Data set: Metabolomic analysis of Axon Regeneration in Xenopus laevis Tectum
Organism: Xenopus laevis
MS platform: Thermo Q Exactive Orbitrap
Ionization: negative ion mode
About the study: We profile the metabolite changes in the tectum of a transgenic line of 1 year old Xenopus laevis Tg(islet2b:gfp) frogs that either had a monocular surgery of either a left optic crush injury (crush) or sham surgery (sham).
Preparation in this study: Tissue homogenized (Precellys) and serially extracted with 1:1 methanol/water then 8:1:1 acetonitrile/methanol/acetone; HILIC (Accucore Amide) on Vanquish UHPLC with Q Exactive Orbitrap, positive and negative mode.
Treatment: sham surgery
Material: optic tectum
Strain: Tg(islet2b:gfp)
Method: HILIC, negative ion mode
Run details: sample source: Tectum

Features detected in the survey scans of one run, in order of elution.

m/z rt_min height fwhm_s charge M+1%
192.9286 2.77 1.4e4 5 - -
256.8225 2.77 1.4e4 6 - -
177.8443 2.77 1.3e4 5 - -
126.8801 2.77 1.2e4 6 - -
471.7101 2.77 1.2e4 6 - -
118.9298 2.77 1.2e4 8 - -
159.8594 2.77 1.2e4 9 - -
238.0933 2.77 1.2e4 5 - -
179.9023 2.77 1.1e4 12 - -
433.2363 2.77 1.1e4 16 - -
264.9349 2.77 1.1e4 8 - -
119.9460 2.77 1.1e4 6 - -
265.8513 2.77 1.1e4 8 - -
224.8268 2.77 1.1e4 5 - -
131.0354 2.77 1.0e4 13 - -
169.8735 2.77 1.0e4 7 - -
116.9276 2.77 9.7e3 4 - -
306.9670 2.77 9.6e3 6 - -
253.8273 2.77 9.5e3 4 - -
258.8194 2.77 9.2e3 10 - -
275.8245 2.77 9.0e3 14 - -
179.8414 2.77 9.0e3 6 - -
146.9652 2.77 8.5e3 7 - -
287.1518 2.77 8.1e3 7 - -
337.0817 2.77 8.1e3 10 - -
217.8654 2.77 8.1e3 9 - -
436.0719 2.77 8.0e3 5 - -
435.6925 2.77 8.0e3 5 - -
465.7195 2.77 7.7e3 13 - -
171.8705 2.77 7.6e3 13 - -
197.7980 2.77 7.4e3 4 - -
135.0749 2.77 7.0e3 15 - -
150.9408 2.77 6.9e3 10 - -
188.9328 2.77 6.9e3 13 - -
141.8672 2.77 6.6e3 9 - -
258.9163 2.77 6.3e3 8 - -
447.6731 2.77 6.2e3 15 - -
181.8994 2.77 6.1e3 13 - -
419.0849 2.77 6.1e3 15 - -
140.9119 2.77 6.0e3 10 - -
309.0670 2.77 6.0e3 8 - -
409.1921 2.77 5.9e3 7 - -
115.0027 2.77 5.9e3 6 - -
132.0195 2.77 5.8e3 6 - -
68.9945 2.79 6.0e4 19 - -
125.8981 2.79 2.8e4 23 - -
112.9824 2.79 2.0e4 8 - -
249.0995 2.79 1.3e4 14 - -
197.8009 2.79 7.5e3 20 - -
405.2051 2.79 7.4e3 7 - -
146.9075 2.79 6.8e3 26 - -
87.7332 2.79 6.3e3 6 - -
195.8156 2.82 2.2e4 8 - -
102.9557 2.82 1.1e4 8 - -
164.8355 2.84 1.3e5 5 - -
107.9928 2.84 8.4e4 4 - -
139.0011 2.84 6.0e4 7 - -
105.9593 2.84 3.1e4 14 - -
298.0968 2.84 2.4e4 6 1 10
221.8524 2.84 2.0e4 4 - -
445.6760 2.84 1.9e4 6 - -
118.0136 2.84 1.9e4 7 - -
214.8798 2.84 1.5e4 6 - -
100.9039 2.84 1.0e4 7 - -
438.2437 2.84 9.4e3 19 - -
236.0808 2.84 9.2e3 7 - -
104.9528 2.84 9.2e3 10 - -
88.0028 2.84 8.1e3 5 - -
267.9534 2.84 8.0e3 9 - -
130.9558 2.84 7.9e3 5 - -
75.0075 2.84 7.3e3 6 - -
194.9239 2.84 6.7e3 20 - -
87.7296 2.84 6.6e3 12 - -
98.9479 2.84 6.4e3 6 - -
244.8069 2.86 1.3e4 41 - -
180.9888 2.86 9.0e3 81 - -
172.0904 2.87 5.2e4 5 1 6
177.8649 2.87 2.5e4 72 - -
172.0934 2.87 1.7e4 6 1 20
160.8672 2.87 6.0e3 36 - -
218.0990 2.87 5.7e3 10 - -
142.8958 2.89 3.6e4 7 - -
172.1105 2.89 1.1e4 14 - -
172.0836 2.91 5.0e4 7 - -
384.9360 2.91 6.0e3 18 - -
132.8704 2.96 6.2e3 6 - -
205.8394 2.98 1.3e5 4 1 3
84.9500 2.98 1.3e5 4 - -
128.9586 2.98 6.4e4 3 - -
107.9927 2.98 6.3e4 8 - -
209.8335 2.98 4.2e4 4 - -
180.9725 2.98 3.2e4 4 - -
197.8123 2.98 2.1e4 8 - -
221.8523 2.98 2.0e4 4 - -
102.9557 2.98 1.8e4 4 - -
219.8552 2.98 1.7e4 4 - -
129.9748 2.98 1.2e4 4 - -
236.0807 2.98 8.4e3 5 - -
130.9557 2.98 8.3e3 5 - -
595.3260 2.98 7.9e3 12 - -
118.9298 2.98 5.9e3 3 - -
138.8592 3.00 1.3e5 9 - -
381.1606 3.00 1.0e5 4 1 23
189.8576 3.00 9.1e4 5 - -
305.9636 3.00 7.5e4 9 - -
441.6818 3.00 6.8e4 8 - -
439.6847 3.00 6.6e4 8 - -
257.8195 3.00 6.6e4 4 - -
255.8223 3.00 5.1e4 8 - -
186.0015 3.00 4.6e4 7 - -
443.6788 3.00 4.3e4 5 - -
232.1092 3.00 4.0e4 7 - -
156.0560 3.00 3.5e4 6 - -
180.8991 3.00 3.3e4 14 - -
246.1250 3.00 3.3e4 9 - -
437.6879 3.00 3.1e4 5 - -
300.0972 3.00 3.0e4 8 - -
259.8165 3.00 2.6e4 4 - -
135.9701 3.00 2.5e4 9 - -
224.8034 3.00 2.3e4 9 - -
309.9587 3.00 2.2e4 8 - -
445.6758 3.00 1.7e4 5 - -
127.8964 3.00 1.6e4 24 - -
469.7132 3.00 1.1e4 7 - -
172.1088 3.00 1.1e4 7 - -
300.0316 3.00 1.0e4 7 - -
185.8653 3.00 9.9e3 4 - -
423.2077 3.00 9.2e3 7 - -
312.9733 3.00 8.8e3 52 - -
308.9646 3.00 8.5e3 4 - -
257.0468 3.00 8.1e3 5 - -
316.9482 3.00 7.2e3 4 - -
161.8492 3.00 7.1e3 4 - -
256.8222 3.00 6.7e3 5 - -
124.9540 3.00 6.4e3 4 - -
84.9500 3.05 1.1e5 9 - -
187.8607 3.05 6.8e4 7 - -
190.9280 3.07 4.2e4 5 - -
134.8615 3.07 1.2e4 4 - -
195.8156 3.07 8.5e3 12 - -
199.8095 3.07 6.9e3 8 - -
158.8701 3.08 9.9e3 75 - -
187.8938 3.08 9.1e3 39 - -
181.8602 3.08 8.2e3 58 - -
171.8314 3.08 5.8e3 23 - -
178.9767 3.12 1.3e5 4 - -
148.9517 3.14 1.0e4 10 - -
165.0004 3.15 6.4e4 4 - -
156.0557 3.15 3.2e4 4 - -
91.0000 3.15 1.8e4 6 - -
68.9945 3.17 6.3e4 13 - -
162.9817 3.19 1.5e5 14 - -
257.0533 3.19 1.4e5 4 - -
190.9281 3.19 1.2e5 4 - -
441.6820 3.19 1.2e5 4 - -
148.0066 3.19 8.4e4 8 - -
128.9588 3.19 7.8e4 3 - -
139.0012 3.19 7.3e4 4 - -
186.0015 3.19 7.2e4 4 1 7
386.0752 3.19 7.0e4 13 - -
156.0560 3.19 6.2e4 5 1 15
142.8958 3.19 5.8e4 13 - -
437.6881 3.19 5.6e4 4 - -
209.8336 3.19 5.5e4 9 - -
125.8982 3.19 4.8e4 12 - -
259.0504 3.19 4.6e4 4 - -
222.0803 3.19 4.6e4 8 - -
250.1119 3.19 3.9e4 9 1 15
231.9317 3.19 3.4e4 8 - -
110.9990 3.19 3.3e4 13 - -
153.9914 3.19 3.2e4 16 - -
270.0657 3.19 3.2e4 4 - -
105.9594 3.19 2.7e4 4 - -
191.0002 3.19 2.5e4 8 - -
293.0899 3.19 2.5e4 5 - -
220.8142 3.19 2.4e4 8 - -
321.1033 3.19 2.4e4 4 - -
179.9023 3.19 2.4e4 8 - -
245.9477 3.19 2.2e4 4 - -
121.0034 3.19 2.1e4 10 - -
467.7164 3.19 2.1e4 5 - -
199.7998 3.19 2.0e4 4 - -
138.0047 3.19 1.9e4 9 - -
172.0985 3.19 1.9e4 8 - -
218.8171 3.19 1.9e4 4 - -
506.7084 3.19 1.8e4 9 - -
346.1873 3.19 1.8e4 5 - -
172.1482 3.19 1.7e4 8 - -
180.8120 3.19 1.7e4 5 - -
172.1106 3.19 1.7e4 12 - -
159.8445 3.19 1.7e4 8 - -
169.8735 3.19 1.6e4 4 - -
209.0616 3.19 1.6e4 4 - -
504.7115 3.19 1.6e4 9 - -
118.9299 3.19 1.5e4 6 - -
246.8051 3.19 1.5e4 14 - -
177.8443 3.19 1.5e4 4 - -
288.0886 3.19 1.5e4 4 - -
224.0774 3.19 1.4e4 8 - -
157.8624 3.19 1.3e4 4 - -
128.9320 3.19 1.3e4 23 - -
131.9894 3.19 1.3e4 4 - -
179.8618 3.19 1.3e4 49 - -
108.9346 3.19 1.2e4 4 - -
181.8370 3.19 1.1e4 7 - -
287.1518 3.19 1.1e4 12 - -
158.0716 3.19 1.1e4 13 - -
181.8995 3.19 1.0e4 4 - -
436.0723 3.19 1.0e4 4 - -
258.8196 3.19 9.9e3 7 - -
152.9247 3.19 9.8e3 5 - -
146.9076 3.19 9.6e3 8 - -
146.8910 3.19 9.2e3 10 - -
210.8838 3.19 9.1e3 10 - -
302.0287 3.19 9.0e3 15 - -
454.6770 3.19 9.0e3 4 - -
272.0626 3.19 8.7e3 9 - -
508.7052 3.19 8.7e3 15 - -
156.8768 3.19 8.4e3 13 - -
116.9276 3.19 8.4e3 6 - -
362.9701 3.19 8.1e3 17 - -
248.9735 3.19 7.9e3 10 - -
199.7985 3.19 7.9e3 7 - -
256.8223 3.19 7.8e3 8 - -
131.0350 3.19 7.4e3 10 - -
438.2437 3.19 7.0e3 15 - -
245.9889 3.19 6.9e3 48 - -
308.1717 3.19 6.3e3 10 - -
231.9838 3.19 5.7e3 13 - -
484.2646 3.19 5.7e3 27 - -
227.7938 3.20 7.3e4 10 - -
125.8993 3.20 7.1e4 12 - -
180.9727 3.20 5.9e4 3 - -
178.8150 3.20 5.7e4 9 - -
172.8673 3.20 4.3e4 7 - -
105.0183 3.20 4.3e4 4 - -
118.0136 3.20 3.6e4 7 - -
164.0041 3.20 3.5e4 13 - -
127.8964 3.20 3.0e4 8 - -
102.9558 3.20 2.8e4 4 - -
146.9378 3.20 2.8e4 10 - -
248.9610 3.20 2.6e4 3 - -
129.9750 3.20 2.6e4 5 - -
594.3228 3.20 2.3e4 15 - -
225.8972 3.20 2.2e4 14 - -
172.0814 3.20 2.0e4 13 - -
185.8653 3.20 1.9e4 8 - -
244.8069 3.20 1.9e4 14 - -
224.8268 3.20 1.8e4 10 - -
172.0271 3.20 1.6e4 8 - -
107.9848 3.20 1.6e4 9 - -
236.0809 3.20 1.5e4 7 - -
157.9669 3.20 1.4e4 12 - -
203.8442 3.20 1.4e4 7 - -
312.7314 3.20 1.4e4 5 - -
160.8383 3.20 1.3e4 12 - -
215.8684 3.20 1.2e4 9 - -
229.7909 3.20 1.2e4 13 - -
314.7296 3.20 1.2e4 5 - -
273.8276 3.20 1.1e4 13 - -
141.8673 3.20 1.1e4 12 - -
196.9467 3.20 1.1e4 5 - -
217.8656 3.20 1.1e4 5 - -
171.8705 3.20 1.0e4 6 - -
310.7340 3.20 1.0e4 7 - -
139.8961 3.20 9.8e3 20 - -
207.9184 3.20 9.7e3 9 - -
230.7664 3.20 9.6e3 8 - -
182.8997 3.20 9.5e3 8 - -
124.9541 3.20 8.5e3 10 - -
214.8328 3.20 8.5e3 6 - -
170.9437 3.20 8.3e3 10 - -
159.8781 3.20 8.0e3 9 - -
264.9348 3.20 7.9e3 8 - -
159.8595 3.20 7.5e3 6 - -
261.1442 3.20 7.1e3 10 - -
208.8266 3.20 7.1e3 9 - -
166.0039 3.20 7.1e3 7 - -
165.9024 3.20 6.9e3 14 - -
231.8293 3.20 6.8e3 14 - -
498.2803 3.20 6.0e3 5 - -
417.6449 3.20 5.9e3 4 - -
447.6731 3.20 5.9e3 12 - -
297.1533 3.20 5.7e3 26 - -
789.5158 3.24 9.2e3 9 - -
117.0196 3.24 6.9e3 8 - -
305.9636 3.26 1.5e5 5 1 11
162.9816 3.26 1.2e5 9 - -
391.1895 3.26 1.2e5 5 1 21
439.6847 3.26 1.2e5 4 - -
255.8223 3.26 1.1e5 4 - -
257.8194 3.26 1.0e5 4 - -
157.8704 3.26 1.0e5 9 - -
180.8992 3.26 8.7e4 7 - -
345.1839 3.26 8.5e4 7 - -
336.0783 3.26 8.4e4 9 1 17
186.0015 3.26 8.0e4 5 - -
159.8687 3.26 7.5e4 9 - -
443.6788 3.26 7.1e4 4 - -
232.1091 3.26 6.5e4 5 - -
158.8461 3.26 6.3e4 8 - -
170.8703 3.26 6.0e4 7 - -
203.7988 3.26 5.8e4 13 - -
328.1284 3.26 5.6e4 13 1 16
309.9588 3.26 5.5e4 4 - -
139.0010 3.26 5.5e4 4 - -
135.9701 3.26 5.1e4 4 - -
260.1408 3.26 5.1e4 8 - -
107.9928 3.26 5.0e4 10 - -
246.1250 3.26 4.9e4 8 - -
176.8168 3.26 4.8e4 9 - -
314.1127 3.26 4.2e4 4 - -
189.9312 3.26 4.0e4 8 - -
259.8165 3.26 3.7e4 4 - -
224.8034 3.26 3.7e4 4 - -
206.0126 3.26 3.6e4 13 - -
236.0960 3.26 3.5e4 8 - -
191.8547 3.26 3.5e4 7 - -
219.8552 3.26 3.2e4 4 - -
182.8963 3.26 3.1e4 7 - -
284.0812 3.26 3.0e4 4 - -
298.0968 3.26 2.7e4 9 - -
287.0786 3.26 2.6e4 4 - -
219.0907 3.26 2.5e4 8 - -
214.8798 3.26 2.5e4 7 - -
445.6757 3.26 2.5e4 4 - -
192.9285 3.26 2.4e4 7 - -
249.0995 3.26 2.3e4 4 - -
469.7131 3.26 2.1e4 4 - -
277.1310 3.26 2.0e4 10 - -
222.8298 3.26 1.9e4 8 - -
471.7103 3.26 1.9e4 4 - -
224.9827 3.26 1.9e4 14 - -
368.0844 3.26 1.8e4 4 - -
179.8414 3.26 1.6e4 5 - -
263.1153 3.26 1.6e4 5 - -
231.0710 3.26 1.5e4 4 - -
188.9326 3.26 1.5e4 4 - -
300.0317 3.26 1.5e4 7 - -
411.6534 3.26 1.4e4 5 - -
238.0931 3.26 1.3e4 9 - -
180.8130 3.26 1.3e4 4 - -
252.1089 3.26 1.2e4 8 - -
275.8246 3.26 1.2e4 8 - -
182.0220 3.26 1.2e4 5 - -
316.9483 3.26 1.2e4 5 - -
88.0028 3.26 1.2e4 4 - -
182.8100 3.26 1.2e4 5 - -
161.8492 3.26 1.1e4 9 - -
405.2051 3.26 1.1e4 9 - -
413.6505 3.26 1.1e4 13 - -
126.8801 3.26 1.1e4 10 - -
238.8584 3.26 1.1e4 7 - -
211.8308 3.26 9.8e3 8 - -
265.8514 3.26 9.8e3 9 - -
789.5565 3.26 9.7e3 7 - -
423.2077 3.26 9.6e3 13 - -
100.9038 3.26 9.4e3 10 - -
194.9240 3.26 9.0e3 9 - -
222.8113 3.26 8.7e3 13 - -
434.5798 3.26 8.5e3 8 - -
433.2364 3.26 8.2e3 14 - -
174.8643 3.26 7.9e3 9 - -
419.2210 3.26 7.9e3 12 - -
267.9533 3.26 7.9e3 10 - -
145.9409 3.26 7.8e3 8 - -
254.0123 3.26 7.7e3 6 - -
415.6476 3.26 7.5e3 15 - -
452.6800 3.26 7.3e3 14 - -
143.8643 3.26 7.2e3 15 - -
87.7234 3.26 7.0e3 8 - -
353.0764 3.26 6.9e3 20 - -
232.7641 3.26 6.6e3 15 - -
87.7246 3.26 6.4e3 9 - -
245.7928 3.26 6.3e3 9 - -
237.0880 3.26 6.3e3 9 - -
191.9308 3.26 6.1e3 10 - -
87.7210 3.26 6.0e3 5 - -
82.9707 3.27 1.5e5 9 - -
68.9945 3.27 7.6e4 5 - -
418.0813 3.27 3.8e4 8 - -
194.9882 3.27 3.4e4 27 - -
105.9593 3.27 2.4e4 9 - -
195.8057 3.27 2.2e4 10 - -
262.9763 3.27 2.0e4 17 - -
208.9876 3.27 1.7e4 17 - -
318.0875 3.27 1.5e4 6 - -
131.0354 3.27 1.1e4 5 - -
216.8769 3.27 1.1e4 12 - -
130.9557 3.27 1.0e4 9 - -
87.7310 3.27 9.8e3 5 - -
87.7256 3.27 9.3e3 8 - -
87.7283 3.27 9.2e3 9 - -
301.1004 3.27 8.5e3 12 - -
87.7265 3.27 8.3e3 5 - -
234.7615 3.27 7.2e3 13 - -
502.7145 3.27 6.6e3 9 - -
161.8639 3.27 5.9e3 7 - -
112.9824 3.31 1.5e4 5 - -
172.0635 3.31 1.1e4 7 - -
